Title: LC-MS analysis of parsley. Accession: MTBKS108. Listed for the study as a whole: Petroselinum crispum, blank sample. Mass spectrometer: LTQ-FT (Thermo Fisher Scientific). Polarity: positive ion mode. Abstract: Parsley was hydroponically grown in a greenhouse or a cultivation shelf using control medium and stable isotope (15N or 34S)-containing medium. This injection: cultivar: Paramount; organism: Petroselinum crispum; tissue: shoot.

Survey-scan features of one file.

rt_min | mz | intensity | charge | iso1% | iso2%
13.97 | 315.7391 | 2.3e4 | - | - | -
14.00 | 736.7305 | 8.4e4 | - | - | -
14.00 | 638.2135 | 6.6e4 | - | - | -
14.00 | 621.1862 | 6.6e4 | - | - | -
14.00 | 355.1363 | 5.9e4 | - | - | -
14.00 | 623.2519 | 5.7e4 | - | - | -
14.00 | 789.3558 | 4.8e4 | - | - | -
14.00 | 381.0747 | 4.0e4 | - | - | -
14.00 | 577.2333 | 3.9e4 | - | - | -
14.00 | 299.1465 | 3.2e4 | - | - | -
14.00 | 314.1437 | 2.9e4 | - | - | -
14.00 | 356.4905 | 2.9e4 | - | - | -
14.00 | 177.0388 | 2.7e4 | - | - | -
14.00 | 381.0814 | 2.5e4 | - | - | -
14.00 | 196.1175 | 2.4e4 | - | - | -
14.00 | 461.1861 | 2.4e4 | - | - | -
14.02 | 931.2610 | 1.2e5 | - | - | -
14.02 | 613.9415 | 1.1e5 | - | - | -
14.02 | 383.1573 | 1.1e5 | - | - | -
14.02 | 531.1683 | 1.1e5 | - | - | -
14.02 | 295.1152 | 1.0e5 | - | - | -
14.02 | 549.2513 | 8.2e4 | - | - | -
14.02 | 763.2628 | 7.6e4 | - | - | -
14.02 | 1105.0547 | 7.0e4 | - | - | -
14.02 | 325.1256 | 6.9e4 | - | - | -
14.02 | 301.1621 | 6.6e4 | - | - | -
14.02 | 955.2610 | 6.3e4 | - | - | -
14.02 | 690.6686 | 6.2e4 | - | - | -
14.02 | 385.1832 | 6.0e4 | - | - | -
14.02 | 401.1780 | 5.9e4 | - | - | -
14.02 | 561.1785 | 4.8e4 | - | - | -
14.02 | 445.2041 | 4.7e4 | - | - | -
14.02 | 815.2502 | 4.4e4 | - | - | -
14.02 | 409.2940 | 4.2e4 | - | - | -
14.02 | 723.2674 | 3.7e4 | - | - | -
14.02 | 358.1707 | 3.6e4 | - | - | -
14.02 | 255.1567 | 3.4e4 | - | - | -
14.02 | 425.0396 | 3.3e4 | - | - | -
14.02 | 310.0742 | 3.1e4 | - | - | -
14.02 | 502.3095 | 3.1e4 | - | - | -
14.02 | 160.1093 | 2.9e4 | - | - | -
14.02 | 425.0922 | 2.7e4 | - | - | -
14.02 | 619.1409 | 2.6e4 | - | - | -
14.02 | 334.8726 | 2.6e4 | - | - | -
14.02 | 359.1463 | 2.4e4 | - | - | -
14.05 | 480.4774 | 9.7e4 | - | - | -
14.05 | 575.1561 | 9.5e4 | - | - | -
14.05 | 367.1727 | 9.1e4 | - | - | -
14.05 | 736.7182 | 8.9e4 | - | - | -
14.05 | 485.0984 | 8.9e4 | - | - | -
14.05 | 399.1987 | 8.7e4 | - | - | -
14.05 | 1381.2994 | 8.6e4 | - | - | -
14.05 | 577.1457 | 8.4e4 | - | - | -
14.05 | 401.2145 | 8.3e4 | - | - | -
14.05 | 552.5470 | 8.1e4 | - | - | -
14.05 | 316.1600 | 7.7e4 | - | - | -
14.05 | 850.0529 | 6.6e4 | - | - | -
14.05 | 442.0399 | 6.5e4 | - | - | -
14.05 | 339.0919 | 6.0e4 | - | - | -
14.05 | 579.1971 | 5.9e4 | - | - | -
14.05 | 341.1207 | 5.9e4 | - | - | -
14.05 | 547.1995 | 5.8e4 | - | - | -
14.05 | 920.8868 | 5.7e4 | - | - | -
14.05 | 633.1719 | 5.4e4 | - | - | -
14.05 | 339.1412 | 5.3e4 | - | - | -
14.05 | 356.4850 | 5.2e4 | - | - | -
14.05 | 753.1761 | 5.0e4 | - | - | -
14.05 | 356.1185 | 4.8e4 | - | - | -
14.05 | 381.0700 | 4.6e4 | - | - | -
14.05 | 739.1971 | 4.1e4 | - | - | -
14.05 | 286.1494 | 4.0e4 | - | - | -
14.05 | 1227.8347 | 3.6e4 | - | - | -
14.05 | 480.4656 | 3.6e4 | - | - | -
14.05 | 315.7440 | 3.4e4 | - | - | -
14.05 | 394.6790 | 3.1e4 | - | - | -
14.05 | 621.1558 | 3.0e4 | - | - | -
14.05 | 537.2383 | 2.3e4 | - | - | -
14.05 | 305.0266 | 2.3e4 | - | - | -
14.09 | 526.2296 | 7.7e4 | - | - | -
14.09 | 613.9288 | 7.2e4 | - | - | -
14.09 | 357.1517 | 5.0e4 | - | - | -
14.09 | 340.1235 | 2.5e4 | - | - | -
14.09 | 259.1201 | 2.3e4 | - | - | -
14.11 | 461.1991 | 8.4e4 | - | - | -
14.11 | 337.0891 | 6.3e4 | - | - | -
14.11 | 653.1974 | 6.2e4 | - | - | -
14.11 | 307.0786 | 4.3e4 | - | - | -
14.11 | 526.2516 | 3.5e4 | - | - | -
14.11 | 335.0735 | 3.1e4 | - | - | -
14.11 | 381.0663 | 2.8e4 | - | - | -
14.14 | 183.0863 | 8.7e4 | - | - | -
14.24 | 381.0789 | 7.6e4 | - | - | -
14.24 | 736.7106 | 3.3e4 | - | - | -
14.24 | 222.0595 | 3.3e4 | - | - | -
14.26 | 323.1100 | 9.9e4 | 1 | 13 | -
14.26 | 222.0605 | 5.9e4 | - | - | -
14.26 | 347.0817 | 3.0e4 | - | - | -
14.33 | 552.5349 | 3.0e4 | - | - | -
14.39 | 581.6485 | 4.3e4 | - | - | -
14.39 | 650.0733 | 3.6e4 | - | - | -
